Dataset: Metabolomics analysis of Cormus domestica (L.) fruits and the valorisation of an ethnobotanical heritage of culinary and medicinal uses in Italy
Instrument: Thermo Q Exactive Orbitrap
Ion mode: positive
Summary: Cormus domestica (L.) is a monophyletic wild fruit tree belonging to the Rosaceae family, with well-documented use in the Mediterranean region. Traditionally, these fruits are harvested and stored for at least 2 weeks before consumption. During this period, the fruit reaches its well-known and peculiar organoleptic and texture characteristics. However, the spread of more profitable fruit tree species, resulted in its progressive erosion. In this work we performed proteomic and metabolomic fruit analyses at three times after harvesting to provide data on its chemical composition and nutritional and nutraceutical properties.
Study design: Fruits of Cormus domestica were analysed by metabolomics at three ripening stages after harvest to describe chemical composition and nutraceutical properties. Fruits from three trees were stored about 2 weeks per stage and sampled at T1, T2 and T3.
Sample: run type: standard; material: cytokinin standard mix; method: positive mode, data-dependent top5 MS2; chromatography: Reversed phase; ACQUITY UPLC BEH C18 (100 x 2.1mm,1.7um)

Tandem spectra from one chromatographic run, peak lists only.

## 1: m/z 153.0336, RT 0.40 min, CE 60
moz: [56.9650, 60.9866, 78.9971, 84.9598, 88.9526, 93.0127, 97.0077, 102.9703, 106.9921, 107.0009, 111.0233, 120.9810, 121.0077, 125.0027, 125.0390, 134.9967, 139.0183, 153.0338]
relInt: [22, 3, 14, 100, 2, 2, 42, 18, 2, 1, 25, 4, 2, 7, 5, 1, 5, 1]

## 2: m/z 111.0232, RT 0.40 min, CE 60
moz: [55.0544, 60.9866, 65.0387, 68.0497, 69.0700, 78.9971, 83.0492, 93.0128, 94.0289, 97.0078, 111.0234]
relInt: [3, 14, 1, 1, 2, 38, 3, 6, 1, 94, 100]

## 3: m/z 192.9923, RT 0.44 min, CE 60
moz: [52.9403, 56.9649, 59.0494, 60.9867, 69.0335, 70.9580, 72.9371, 78.9971, 84.9439, 84.9598, 90.9477, 91.0544, 93.0132, 97.0078, 98.9599, 106.9923, 107.9603, 111.0234, 120.0238, 121.0073, 125.0028, 139.0183, 146.9443, 164.9843, 168.9924, 178.9575]
relInt: [1, 2, 1, 9, 2, 1, 2, 30, 1, 3, 1, 2, 2, 100, 2, 3, 4, 52, 1, 6, 4, 17, 1, 1, 2, 2]

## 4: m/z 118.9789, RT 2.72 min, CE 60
moz: [55.9346, 56.9424, 58.0653, 58.9610, 59.0686, 59.0731, 59.9304, 59.9329, 60.0764, 63.0612, 65.0386, 65.9294, 68.9822, 72.9372, 73.0468, 73.0838, 77.0084, 86.9928, 90.9479, 91.0241, 91.0544, 92.0497, 92.9025, 102.9478, 104.9637, 105.0034, 108.9582, 109.0344]
relInt: [3, 11, 3, 2, 6, 2, 8, 1, 4, 1, 2, 1, 12, 10, 1, 1, 1, 46, 9, 4, 18, 3, 2, 2, 5, 100, 3, 2]

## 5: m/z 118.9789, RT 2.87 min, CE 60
moz: [55.9345, 56.9425, 56.9648, 57.0336, 58.0652, 59.0686, 59.0732, 59.9303, 60.0763, 65.0386, 66.9680, 68.9822, 72.9372, 73.0841, 77.0085, 86.9556, 86.9643, 86.9927, 90.9477, 91.0240, 91.0543, 92.0494, 104.9632, 105.0034, 108.9585]
relInt: [2, 10, 1, 1, 4, 5, 2, 6, 3, 3, 1, 14, 10, 2, 2, 2, 2, 46, 8, 4, 17, 3, 7, 100, 3]

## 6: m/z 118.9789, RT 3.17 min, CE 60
moz: [55.9346, 56.9424, 58.0652, 59.0623, 59.0686, 59.9304, 60.0764, 65.0386, 68.9821, 69.0663, 69.0699, 70.9981, 72.9372, 74.1059, 74.9529, 86.9558, 86.9640, 86.9928, 90.9478, 91.0181, 91.0242, 91.0543, 92.0496, 102.9482, 104.9634, 105.0034, 108.9584]
relInt: [2, 13, 4, 1, 5, 10, 3, 2, 14, 1, 2, 1, 9, 1, 1, 3, 3, 52, 9, 1, 4, 15, 4, 1, 11, 100, 3]

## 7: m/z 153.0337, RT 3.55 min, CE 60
moz: [56.9650, 57.9348, 58.9428, 60.9577, 60.9865, 65.0386, 70.9799, 75.9454, 78.9970, 79.0542, 84.9598, 88.9526, 88.9905, 91.0545, 93.0129, 93.0700, 94.9639, 95.0493, 97.0077, 102.9704, 104.9482, 106.9637, 107.0009, 107.0858, 111.0234, 111.0443, 120.9809, 121.0077, 121.0166, 125.0029, 125.0117, 125.0390, 134.9969, 138.9537, 139.0184, 153.0344]
relInt: [21, 2, 4, 2, 3, 1, 2, 1, 11, 2, 100, 6, 3, 1, 2, 2, 2, 2, 29, 20, 3, 6, 6, 2, 29, 2, 5, 2, 3, 2, 1, 7, 1, 2, 5, 2]

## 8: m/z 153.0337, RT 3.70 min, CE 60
moz: [56.9650, 57.9349, 58.9427, 60.9577, 60.9866, 65.0386, 67.0541, 69.0699, 70.9799, 75.9454, 78.9971, 79.0542, 84.9598, 88.9526, 88.9903, 91.0544, 93.0128, 93.0699, 93.9558, 95.0493, 97.0077, 102.9703, 104.9482, 106.9635, 107.0009, 107.0855, 111.0233, 120.9809, 121.0078, 121.0168, 125.0026, 125.0114, 125.0390, 134.9970, 139.0181, 153.0338]
relInt: [23, 2, 3, 2, 3, 2, 2, 2, 2, 2, 11, 3, 100, 7, 4, 1, 2, 1, 1, 2, 32, 19, 2, 4, 6, 2, 34, 6, 2, 3, 1, 1, 8, 1, 7, 3]

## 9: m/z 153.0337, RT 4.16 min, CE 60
moz: [56.9650, 57.9350, 58.9429, 60.9578, 60.9866, 65.0387, 76.9533, 78.9971, 79.0543, 83.0493, 84.9598, 88.9526, 88.9904, 91.0543, 93.0127, 93.0699, 93.9562, 95.0494, 97.0077, 102.9703, 104.9483, 106.9634, 107.0009, 107.0857, 111.0234, 111.0439, 111.0805, 120.9810, 121.0077, 121.0167, 125.0025, 125.0391, 125.0602, 138.9544, 139.0183, 153.0341]
relInt: [20, 3, 3, 4, 3, 3, 1, 12, 2, 1, 100, 9, 4, 2, 3, 4, 2, 3, 30, 17, 2, 5, 7, 2, 34, 3, 3, 5, 2, 4, 3, 10, 1, 1, 6, 2]

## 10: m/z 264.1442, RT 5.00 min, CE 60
moz: [55.9348, 93.9676, 96.0859, 257.9209]
relInt: [62, 64, 81, 100]

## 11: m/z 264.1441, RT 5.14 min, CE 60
moz: [70.0983, 79.9470, 98.9447, 115.9369, 117.9925, 234.2410]
relInt: [60, 60, 68, 62, 73, 100]

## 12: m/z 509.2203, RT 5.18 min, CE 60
moz: [58.9283, 204.0438, 362.8889, 381.4113, 393.2080, 451.2153, 509.2214]
relInt: [1, 1, 1, 1, 5, 23, 100]

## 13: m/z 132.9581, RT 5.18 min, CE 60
moz: [55.9345, 56.9424, 59.9304, 68.9822, 69.0334, 72.9372, 73.0283, 74.9527, 77.0083, 86.9928, 90.9478, 91.0242, 91.0543, 101.0085, 104.9634, 105.0034, 105.0699, 108.9584, 109.0347, 118.9428, 118.9675, 119.0191, 122.9738, 123.0139, 128.0195]
relInt: [2, 16, 5, 15, 1, 12, 1, 1, 2, 51, 9, 4, 2, 2, 5, 100, 4, 2, 2, 2, 3, 25, 3, 21, 1]

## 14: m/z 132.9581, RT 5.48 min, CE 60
moz: [55.9345, 56.9424, 58.9980, 59.9304, 68.9822, 69.0336, 72.9372, 74.9527, 77.0084, 86.9928, 90.9477, 91.0241, 91.0542, 101.0084, 102.9476, 104.9636, 105.0034, 105.0700, 108.9582, 109.0345, 118.9428, 118.9677, 119.0191, 122.9736, 123.0139, 128.0198]
relInt: [2, 14, 1, 5, 15, 1, 11, 2, 2, 50, 9, 4, 2, 2, 1, 6, 100, 5, 2, 2, 2, 3, 24, 3, 22, 1]

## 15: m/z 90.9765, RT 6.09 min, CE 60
moz: [59.0492, 65.0386]
relInt: [58, 100]

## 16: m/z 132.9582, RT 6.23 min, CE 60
moz: [55.9344, 56.9424, 58.9980, 59.9303, 68.9822, 72.9372, 77.0085, 86.9928, 90.9477, 91.0241, 91.0542, 101.0084, 104.9634, 105.0034, 105.0700, 108.9586, 109.0347, 118.9428, 118.9676, 119.0191, 122.9743, 123.0139, 128.0194]
relInt: [2, 13, 1, 5, 15, 10, 2, 48, 9, 5, 1, 2, 5, 100, 3, 2, 2, 1, 3, 25, 3, 23, 1]

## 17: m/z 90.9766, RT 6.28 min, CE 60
moz: [59.0493, 61.0284, 65.0387, 66.9061]
relInt: [86, 72, 100, 62]

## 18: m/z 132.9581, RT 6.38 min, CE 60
moz: [55.9345, 56.9424, 58.9979, 59.9304, 68.9822, 70.9979, 72.9372, 74.9528, 77.0083, 86.9928, 90.9477, 91.0240, 91.0542, 101.0082, 104.9633, 105.0034, 105.0700, 108.9584, 109.0347, 118.9426, 118.9675, 119.0190, 122.9740, 123.0139, 128.0193]
relInt: [1, 12, 2, 5, 18, 1, 9, 1, 2, 52, 7, 5, 1, 2, 4, 100, 3, 2, 3, 1, 3, 24, 3, 23, 2]

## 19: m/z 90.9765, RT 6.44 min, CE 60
moz: [59.0492, 65.0385]
relInt: [57, 100]

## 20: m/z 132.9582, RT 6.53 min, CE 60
moz: [55.9346, 56.9424, 59.9304, 68.9822, 72.9372, 77.0084, 86.9928, 90.9478, 91.0241, 101.0087, 104.9635, 105.0034, 105.0699, 108.9583, 109.0348, 118.9428, 118.9675, 119.0191, 122.9742, 123.0140, 128.0195]
relInt: [1, 13, 4, 17, 9, 2, 55, 8, 5, 2, 4, 100, 3, 1, 3, 1, 4, 24, 2, 21, 1]

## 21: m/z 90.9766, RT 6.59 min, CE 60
moz: [59.0492, 61.0286, 65.0385]
relInt: [92, 86, 100]

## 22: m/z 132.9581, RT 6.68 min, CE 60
moz: [55.9345, 56.9424, 58.9980, 59.9304, 68.9822, 72.9372, 77.0085, 86.9928, 90.9478, 91.0241, 91.0544, 101.0085, 104.9636, 105.0034, 105.0698, 109.0348, 118.9430, 118.9674, 119.0191, 122.9742, 123.0140]
relInt: [1, 12, 1, 5, 16, 9, 1, 54, 8, 5, 1, 3, 4, 100, 2, 2, 2, 3, 28, 2, 24]

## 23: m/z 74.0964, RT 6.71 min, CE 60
moz: [56.0497, 74.0965]
relInt: [2, 100]

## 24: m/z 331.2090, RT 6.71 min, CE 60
moz: [56.9389, 117.8392, 211.1588, 235.8706, 331.2095]
relInt: [1, 1, 1, 1, 100]

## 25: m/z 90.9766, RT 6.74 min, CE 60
moz: [59.0491, 64.0869, 65.0387, 81.1132]
relInt: [49, 35, 100, 45]

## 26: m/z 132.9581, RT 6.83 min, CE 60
moz: [55.9346, 56.9424, 59.9304, 68.9822, 72.9372, 77.0084, 86.9928, 90.9477, 91.0240, 101.0086, 104.9633, 105.0034, 105.0701, 108.9585, 109.0349, 118.9427, 118.9677, 119.0191, 122.9739, 123.0139, 128.0194]
relInt: [1, 11, 4, 18, 7, 2, 52, 7, 5, 2, 5, 100, 2, 2, 2, 2, 3, 29, 2, 23, 2]

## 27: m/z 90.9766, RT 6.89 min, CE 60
moz: [59.0492, 62.9820, 65.0386, 89.0867]
relInt: [99, 81, 100, 60]

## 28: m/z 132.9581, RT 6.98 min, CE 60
moz: [55.9346, 56.9424, 59.9304, 68.9822, 72.9372, 77.0085, 86.9928, 90.9478, 91.0241, 101.0084, 104.9636, 105.0035, 105.0702, 108.9585, 109.0350, 118.9429, 118.9679, 119.0191, 122.9742, 123.0140, 128.0194]
relInt: [1, 11, 4, 18, 8, 2, 54, 7, 4, 2, 4, 100, 2, 2, 2, 1, 3, 27, 3, 22, 2]

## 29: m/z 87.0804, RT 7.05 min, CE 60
moz: [69.0699, 87.0805]
relInt: [100, 45]

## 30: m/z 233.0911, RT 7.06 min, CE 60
moz: [56.9648, 60.0808, 66.0202, 70.9807, 84.9596, 91.0547, 105.0699]
relInt: [92, 87, 43, 61, 86, 90, 100]

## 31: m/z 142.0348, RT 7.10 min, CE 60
moz: [55.9346, 56.9424, 59.9304, 64.9273, 67.9451, 68.9823, 72.9372, 74.9529, 82.0139, 86.9928, 90.9477, 100.0244, 100.8946, 101.9595, 105.0034, 110.0089, 113.9638, 114.0918, 114.9645, 116.0026, 118.0350, 118.9429, 118.9675, 119.0193, 123.0139, 128.0194, 131.9742, 136.9533, 137.0301]
relInt: [7, 58, 7, 37, 3, 17, 48, 3, 7, 47, 28, 45, 4, 3, 100, 5, 43, 4, 13, 4, 26, 3, 6, 9, 25, 42, 26, 4, 5]

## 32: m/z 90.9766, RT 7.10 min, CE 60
moz: [59.0493, 62.9817, 65.0387, 82.0457]
relInt: [100, 50, 98, 40]

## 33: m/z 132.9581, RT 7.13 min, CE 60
moz: [55.9345, 56.9424, 58.9980, 59.9304, 68.9822, 72.9372, 77.0084, 86.9928, 90.9477, 91.0241, 101.0084, 104.9635, 105.0034, 105.0699, 108.9584, 109.0347, 118.9428, 118.9675, 119.0191, 122.9738, 123.0139, 128.0190]
relInt: [2, 11, 1, 4, 18, 9, 2, 58, 7, 5, 2, 5, 100, 2, 1, 2, 2, 3, 27, 2, 21, 1]

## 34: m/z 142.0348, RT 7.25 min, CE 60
moz: [55.9345, 56.9424, 59.9304, 60.0808, 64.9273, 68.9821, 72.9372, 82.0138, 86.9928, 90.9478, 100.0245, 100.8946, 105.0034, 108.9586, 110.0091, 113.9638, 114.9641, 118.0350, 118.9428, 118.9677, 119.0193, 123.0139, 128.0194, 131.9744, 136.9537]
relInt: [8, 75, 8, 4, 41, 20, 54, 10, 52, 35, 58, 9, 100, 4, 6, 57, 17, 24, 6, 7, 11, 22, 49, 34, 4]

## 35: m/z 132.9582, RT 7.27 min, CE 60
moz: [55.9346, 56.9424, 58.9980, 59.9304, 68.9822, 72.9371, 77.0084, 86.9928, 90.9477, 91.0240, 101.0084, 104.9634, 105.0034, 105.0699, 108.9586, 109.0349, 118.9428, 118.9676, 119.0191, 122.9739, 123.0139, 128.0194]
relInt: [2, 10, 1, 4, 17, 8, 2, 50, 8, 5, 3, 5, 100, 3, 1, 3, 1, 3, 30, 3, 25, 1]

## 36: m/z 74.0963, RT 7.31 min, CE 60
moz: [56.0497, 74.0965]
relInt: [2, 100]

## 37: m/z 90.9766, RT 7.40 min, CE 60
moz: [59.0492, 61.0284, 62.9819, 65.0386]
relInt: [100, 40, 62, 100]

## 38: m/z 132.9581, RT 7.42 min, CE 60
moz: [55.9346, 56.9424, 59.9304, 68.9822, 72.9372, 74.9529, 77.0084, 86.9928, 90.9478, 91.0241, 91.0543, 101.0085, 104.9637, 105.0034, 105.0699, 108.9584, 109.0348, 118.9674, 119.0191, 122.9739, 123.0139, 128.0194]
relInt: [1, 12, 5, 20, 8, 1, 2, 64, 6, 5, 1, 3, 3, 100, 4, 1, 2, 3, 28, 2, 24, 1]

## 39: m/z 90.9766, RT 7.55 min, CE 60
moz: [51.0249, 59.0493, 65.0386]
relInt: [32, 100, 89]

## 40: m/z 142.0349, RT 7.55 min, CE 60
moz: [55.0543, 55.9345, 56.8897, 56.9424, 59.9302, 64.9273, 68.9822, 72.9372, 82.0138, 86.9928, 90.9478, 100.0245, 100.8946, 105.0034, 108.9583, 110.0087, 113.9638, 114.0405, 114.0918, 114.9642, 118.0350, 118.9677, 119.0192, 123.0139, 125.8886, 128.0193, 131.9746, 136.9530, 137.0300]
relInt: [3, 10, 2, 71, 6, 30, 18, 55, 9, 50, 27, 52, 4, 100, 3, 5, 51, 5, 3, 13, 23, 7, 8, 21, 3, 53, 28, 4, 4]
